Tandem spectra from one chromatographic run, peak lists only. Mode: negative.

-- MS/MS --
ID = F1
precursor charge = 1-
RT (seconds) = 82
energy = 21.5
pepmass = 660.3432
#M/Z;height
70.0697;2
70.0740;1
265.1480;100

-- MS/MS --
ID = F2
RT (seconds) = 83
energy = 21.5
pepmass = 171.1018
#M/Z;height
90.9835;2
99.0799;4
109.0647;3
111.0803;2
115.9195;3
126.8796;2
127.0752;41
127.1117;14
134.8641;2
134.8934;7
135.8943;2
136.8609;3
136.8808;2
136.8906;7
153.0907;3
171.1017;100

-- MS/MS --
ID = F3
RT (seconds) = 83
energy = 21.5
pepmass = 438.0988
#M/Z;height
99.9239;36
100.9318;30
112.9846;32
115.9191;49
144.9219;100
250.1768;19
273.2876;20
355.3725;19
372.2362;18
393.1010;95
422.1078;19

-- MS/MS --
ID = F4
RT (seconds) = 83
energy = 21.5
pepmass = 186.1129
#M/Z;height
97.0639;2
125.0959;83
127.8882;5
139.8878;4
140.8852;2
141.0902;2
141.1271;9
141.9035;4
142.0947;6
142.8966;5
143.0703;2
143.1064;4
158.8920;6
168.1022;4
169.0859;2
186.1126;100

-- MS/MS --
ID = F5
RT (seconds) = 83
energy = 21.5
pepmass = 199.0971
#M/Z;height
52.0115;4
71.0684;6
71.0732;15
71.0768;9
71.0800;5
93.0329;6
94.8893;4
96.9246;15
99.9245;12
110.9416;15
137.0962;8
152.9144;6
153.0905;6
154.8945;9
155.1068;100
155.8921;7
156.8934;8
162.8379;18
164.8349;13
181.0862;6
182.8589;5
199.0963;61

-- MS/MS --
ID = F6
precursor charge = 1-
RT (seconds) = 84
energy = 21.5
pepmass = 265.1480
#M/Z;height
96.9585;1
265.1479;100

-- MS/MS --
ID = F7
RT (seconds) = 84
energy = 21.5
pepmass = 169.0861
#M/Z;height
71.0486;4
85.9185;2
97.0644;3
125.0596;5
125.0959;100
126.0992;3
134.8646;2
134.8936;16
169.0863;37

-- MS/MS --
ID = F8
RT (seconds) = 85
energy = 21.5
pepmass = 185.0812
#M/Z;height
68.9423;14
68.9464;54
84.0198;5
97.0641;4
99.0800;4
113.0956;3
123.0803;10
125.0956;13
138.8895;5
140.8668;5
140.8990;9
141.0549;4
141.0910;83
141.9038;3
142.0941;3
153.0544;4
156.8939;13
167.0707;4
185.0811;100

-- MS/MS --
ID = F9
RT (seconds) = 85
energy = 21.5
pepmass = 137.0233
#M/Z;height
71.0670;5
71.0718;18
71.0759;8
71.0791;5
93.0331;34
99.9243;11
108.8984;6
137.0233;100

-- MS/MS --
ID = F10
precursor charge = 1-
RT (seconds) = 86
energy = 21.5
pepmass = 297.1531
#M/Z;height
134.8935;2
136.0839;1
136.1484;1
144.9225;1
160.1346;1
199.2521;1
208.1840;1
235.1704;4
240.2518;1
297.1527;100

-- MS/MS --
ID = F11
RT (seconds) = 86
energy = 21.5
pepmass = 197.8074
#M/Z;height
70.0528;2
93.0083;2
153.0909;5
153.9961;2
160.8408;11
162.8380;23
197.8073;100

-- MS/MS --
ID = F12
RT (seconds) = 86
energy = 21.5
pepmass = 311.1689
#M/Z;height
139.1118;7
155.1072;1
171.1018;45
183.1018;2
185.1173;3
201.1127;10
211.1335;2
223.2060;2
265.1493;2
267.1968;2
268.7993;1
275.2034;5
293.2125;21
311.1689;100

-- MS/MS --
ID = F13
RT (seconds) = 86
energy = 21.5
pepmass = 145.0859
#M/Z;height
83.0489;3
99.0803;2
99.9243;7
100.9322;75
101.0594;3
101.9324;8
115.9194;100
116.9195;9
116.9274;5
145.0859;3

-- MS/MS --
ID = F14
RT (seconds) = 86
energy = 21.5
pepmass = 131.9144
#M/Z;height
71.0686;1
71.0734;2
71.0768;1
99.9243;8
100.9322;6
115.9194;100

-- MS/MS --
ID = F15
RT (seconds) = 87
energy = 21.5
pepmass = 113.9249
#M/Z;height
68.9942;22
69.9976;18
97.9299;12
113.9249;100

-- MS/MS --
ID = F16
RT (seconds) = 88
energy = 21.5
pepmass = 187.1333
#M/Z;height
59.0122;6
70.0252;20
97.0641;3
99.9244;5
113.9249;5
115.9193;5
116.9273;4
125.0598;3
125.0959;100
126.0993;7
129.0910;2
141.1271;8
143.0696;3
143.1066;5
143.8983;2
158.8917;4
159.8930;6
169.0860;4
187.1327;64

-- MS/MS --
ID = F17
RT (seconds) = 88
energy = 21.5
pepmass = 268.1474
#M/Z;height
59.0123;11
60.0155;2
156.1677;2
183.0983;2
209.1244;2
210.0889;8
211.0923;18
223.1320;3
224.1738;14
226.1518;2
250.1522;3
264.8875;2
268.1456;100

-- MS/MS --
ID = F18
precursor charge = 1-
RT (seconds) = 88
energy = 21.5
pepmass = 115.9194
#M/Z;height
99.9244;11
115.9194;100

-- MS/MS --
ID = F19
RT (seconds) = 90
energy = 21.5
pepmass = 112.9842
#M/Z;height
68.9942;100
70.9287;1
112.9843;9

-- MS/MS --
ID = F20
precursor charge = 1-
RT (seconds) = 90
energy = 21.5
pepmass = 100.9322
#M/Z;height
68.9942;1
68.9982;8
100.9322;100

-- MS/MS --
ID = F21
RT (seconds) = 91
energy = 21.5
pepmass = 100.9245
#M/Z;height
69.9104;13
100.9247;100

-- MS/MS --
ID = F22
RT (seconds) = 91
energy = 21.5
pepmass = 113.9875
#M/Z;height
68.9943;99
69.9976;100
97.9299;72
113.9878;14

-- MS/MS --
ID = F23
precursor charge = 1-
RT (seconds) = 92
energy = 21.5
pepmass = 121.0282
#M/Z;height
94.0285;2
121.0282;100

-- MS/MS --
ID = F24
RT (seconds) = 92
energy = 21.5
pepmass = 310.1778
#M/Z;height
155.1075;2
171.1018;3
235.2931;2
292.1998;8
310.1779;100

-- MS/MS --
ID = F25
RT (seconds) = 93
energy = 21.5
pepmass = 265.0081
#M/Z;height
96.9585;100

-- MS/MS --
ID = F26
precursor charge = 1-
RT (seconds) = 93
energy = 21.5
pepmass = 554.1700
#M/Z;height
100.9322;13
115.9194;31
158.9745;100
265.1491;1

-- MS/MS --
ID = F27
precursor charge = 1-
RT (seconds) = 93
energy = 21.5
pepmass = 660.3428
#M/Z;height
265.1479;100

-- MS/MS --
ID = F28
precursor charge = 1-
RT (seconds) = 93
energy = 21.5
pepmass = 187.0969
#M/Z;height
55.9515;1
59.0122;3
74.9804;1
82.0060;1
89.9577;1
99.9245;2
113.9249;2
116.9276;1
125.0959;51
126.0991;2
133.0199;1
134.9367;1
141.1273;3
142.8969;2
143.1067;2
143.8984;2
158.8924;2
159.8927;4
169.0856;2
187.0969;100

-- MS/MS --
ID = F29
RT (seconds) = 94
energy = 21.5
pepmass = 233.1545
#M/Z;height
53.9915;1
57.0331;1
85.0279;1
99.0072;2
111.0072;2
127.9126;1
129.0180;3
159.0649;1
188.9422;2
197.8550;1
233.1543;100

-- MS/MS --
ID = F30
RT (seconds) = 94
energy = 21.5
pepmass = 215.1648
#M/Z;height
56.0508;3
59.0123;14
78.0957;4
112.9843;7
116.9274;8
120.9212;10
125.8720;26
153.0912;4
157.8620;10
171.1015;8
182.8607;9
183.8553;7
197.1179;7
197.8552;15
201.8662;12
215.1647;100

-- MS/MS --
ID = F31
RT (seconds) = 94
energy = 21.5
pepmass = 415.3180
#M/Z;height
75.0072;8
99.9245;9
102.0546;100
103.0027;10
117.9759;6
161.8843;6
199.8513;7
200.8579;10
257.0479;10
265.1478;65
266.1510;42
267.1442;11
323.0635;8
369.3112;7
371.3269;11
407.9569;7

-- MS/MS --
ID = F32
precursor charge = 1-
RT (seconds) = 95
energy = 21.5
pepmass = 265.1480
#M/Z;height
96.9583;1
265.1479;100

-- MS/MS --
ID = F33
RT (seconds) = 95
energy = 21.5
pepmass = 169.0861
#M/Z;height
52.9981;2
71.0487;6
97.0646;3
116.0507;2
125.0594;7
125.0959;100
126.0990;2
132.8664;4
134.8644;10
134.8936;27
169.0863;37

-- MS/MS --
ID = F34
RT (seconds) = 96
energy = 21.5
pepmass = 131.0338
#M/Z;height
59.0123;5
85.0643;20
86.0777;3
87.0436;28
98.9378;6
99.9243;26
113.0232;3
113.9249;100
131.0336;13

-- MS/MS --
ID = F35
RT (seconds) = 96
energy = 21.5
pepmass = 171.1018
#M/Z;height
99.0803;3
109.0646;6
111.0798;3
113.9248;5
115.9197;5
125.0954;4
127.0751;49
127.1116;14
134.8639;6
134.8935;7
135.8933;5
136.8617;4
136.8903;10
171.1018;100

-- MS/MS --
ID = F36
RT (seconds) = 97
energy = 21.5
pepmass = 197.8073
#M/Z;height
61.9865;1
153.0910;3
153.1268;1
160.8412;10
162.8381;29
182.8607;1
197.8074;100

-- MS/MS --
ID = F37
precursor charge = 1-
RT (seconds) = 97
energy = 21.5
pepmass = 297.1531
#M/Z;height
52.9935;1
112.9834;1
134.8936;1
183.0144;1
193.0626;1
201.8588;1
235.1697;1
297.1528;100

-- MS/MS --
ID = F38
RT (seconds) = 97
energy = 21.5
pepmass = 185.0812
#M/Z;height
52.0473;4
90.0084;4
99.9242;8
116.9273;5
123.0805;8
125.0959;16
127.8879;6
138.8901;7
139.8884;7
140.8669;5
140.8988;8
141.0909;92
141.9037;9
156.8937;25
185.0812;100

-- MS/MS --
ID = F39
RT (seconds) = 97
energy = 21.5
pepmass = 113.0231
#M/Z;height
68.9942;100

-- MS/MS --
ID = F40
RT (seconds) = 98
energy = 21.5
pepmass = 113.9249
#M/Z;height
68.9943;14
69.9976;13
70.0281;1
97.9298;11
113.9249;100

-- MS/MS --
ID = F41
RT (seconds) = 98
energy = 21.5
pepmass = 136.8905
#M/Z;height
93.0332;3
99.9245;1
108.8981;1
136.8905;100

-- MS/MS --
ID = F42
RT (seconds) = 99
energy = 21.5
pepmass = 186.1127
#M/Z;height
57.9741;2
59.0120;3
64.9355;2
65.9340;2
70.0499;21
72.9332;2
92.1136;2
125.0959;74
126.1109;2
127.8883;4
139.8881;3
141.9039;6
142.0947;5
142.8970;3
158.8919;7
169.0858;3
176.1385;2
186.1127;100

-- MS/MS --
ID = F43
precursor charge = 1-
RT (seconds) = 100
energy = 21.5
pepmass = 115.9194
#M/Z;height
99.9243;11
115.9194;100

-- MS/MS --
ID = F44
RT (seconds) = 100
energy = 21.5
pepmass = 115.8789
#M/Z;height
99.9243;100
115.8805;6

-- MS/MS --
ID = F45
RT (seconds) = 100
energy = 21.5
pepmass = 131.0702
#M/Z;height
85.0644;16
87.0435;33
98.9377;5
99.9243;33
113.0231;4
113.9248;100
131.0701;29

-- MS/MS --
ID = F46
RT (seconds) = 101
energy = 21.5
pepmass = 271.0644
#M/Z;height
59.0122;2
68.9452;25
99.9244;3
100.9322;3
115.9193;3
116.9271;15
130.8718;1
138.9214;1
227.0736;3
237.2489;1
271.0644;100

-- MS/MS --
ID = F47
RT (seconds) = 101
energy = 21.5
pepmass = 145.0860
#M/Z;height
71.0709;3
71.0754;2
71.0785;1
83.0488;2
99.9243;5
100.9322;80
101.0596;1
101.9323;8
115.9194;100
116.9196;10
116.9275;4
145.0860;2

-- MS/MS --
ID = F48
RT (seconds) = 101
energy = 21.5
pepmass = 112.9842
#M/Z;height
68.9942;100
70.9285;1
112.9842;10

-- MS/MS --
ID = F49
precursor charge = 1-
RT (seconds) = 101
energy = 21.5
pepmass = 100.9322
#M/Z;height
68.9974;7
83.9294;1
100.9321;100

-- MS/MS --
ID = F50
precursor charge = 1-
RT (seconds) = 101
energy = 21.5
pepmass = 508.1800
#M/Z;height
68.9942;8
112.9842;100

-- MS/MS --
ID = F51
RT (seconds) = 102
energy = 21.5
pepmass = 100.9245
#M/Z;height
99.9243;26
100.8980;1
100.9247;21
100.9322;100
100.9632;1

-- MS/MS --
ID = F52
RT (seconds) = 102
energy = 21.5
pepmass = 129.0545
#M/Z;height
51.0330;9
84.9371;20
84.9838;13
85.0281;38
99.9244;100
101.0227;14
129.0547;47

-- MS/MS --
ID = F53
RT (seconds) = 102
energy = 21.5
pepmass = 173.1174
#M/Z;height
57.0329;4
59.0124;15
71.0123;5
99.0073;6
99.9243;13
100.9324;4
111.0802;52
115.9194;9
116.9272;14
127.1119;12
129.0546;3
129.0907;6
129.8781;36
131.0809;3
141.8900;2
145.0865;3
173.1173;100

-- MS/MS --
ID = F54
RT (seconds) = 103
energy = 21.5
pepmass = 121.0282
#M/Z;height
61.0554;1
94.0284;2
121.0282;100

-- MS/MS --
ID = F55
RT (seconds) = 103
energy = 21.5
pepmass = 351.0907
#M/Z;height
70.8963;4
99.9244;32
115.9191;1
131.9144;100
351.0892;5

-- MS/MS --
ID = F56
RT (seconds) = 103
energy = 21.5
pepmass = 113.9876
#M/Z;height
68.9942;100
69.9976;81
97.9299;73
113.9878;18

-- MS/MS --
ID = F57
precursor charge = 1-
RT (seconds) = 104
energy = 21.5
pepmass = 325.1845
#M/Z;height
60.9481;1
131.8751;5
175.8650;7
195.0860;1
268.8033;1
325.1841;100

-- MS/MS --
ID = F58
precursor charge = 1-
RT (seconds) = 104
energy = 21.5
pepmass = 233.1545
#M/Z;height
69.0627;3
69.0670;1
111.0073;1
129.0178;1
159.0650;1
233.1543;100

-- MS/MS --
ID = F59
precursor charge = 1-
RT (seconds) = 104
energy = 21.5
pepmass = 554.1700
#M/Z;height
68.0595;1
100.9322;14
115.9194;29
116.9275;1
158.9745;100
333.8941;1
397.1380;1
550.0599;1

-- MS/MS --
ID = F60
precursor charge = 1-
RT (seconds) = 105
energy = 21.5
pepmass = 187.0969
#M/Z;height
59.0123;2
97.0649;1
99.9243;1
113.9247;1
115.9192;1
116.9269;1
125.0959;49
126.0995;2
140.8871;1
141.1274;2
142.8969;2
143.0702;1
143.1069;1
143.8978;2
158.8920;2
159.8930;2
169.0856;2
187.0968;100

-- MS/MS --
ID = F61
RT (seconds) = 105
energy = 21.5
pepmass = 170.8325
#M/Z;height
59.0122;3
79.0140;2
109.0646;5
125.0958;3
126.0542;3
126.0993;5
127.0753;43
127.1115;10
128.0951;3
167.9054;2
170.8322;100

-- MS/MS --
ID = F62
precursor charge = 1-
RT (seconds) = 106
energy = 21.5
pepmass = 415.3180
#M/Z;height
75.0073;5
102.0546;100
163.8867;13
179.8816;16
272.0525;5
311.3056;10
312.3806;5
359.4178;5
369.3142;9
371.3280;7
373.4047;5

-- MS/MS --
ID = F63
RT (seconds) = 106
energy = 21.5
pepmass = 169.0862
#M/Z;height
71.0487;7
97.0644;4
123.0801;2
125.0599;4
125.0958;100
126.0993;2
132.8666;3
134.8639;6
134.8933;6
141.0916;2
169.0861;36

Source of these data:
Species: Solanum lycopersicum
Mass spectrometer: Thermo Q Exactive Plus Orbitrap
Preparation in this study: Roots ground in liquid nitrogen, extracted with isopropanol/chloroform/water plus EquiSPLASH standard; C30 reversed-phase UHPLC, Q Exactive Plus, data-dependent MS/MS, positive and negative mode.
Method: C30 reversed phase, negative mode
Material: roots
Extract: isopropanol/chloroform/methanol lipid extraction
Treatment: control (no waterlogging)
Strain: Moneymaker
Project: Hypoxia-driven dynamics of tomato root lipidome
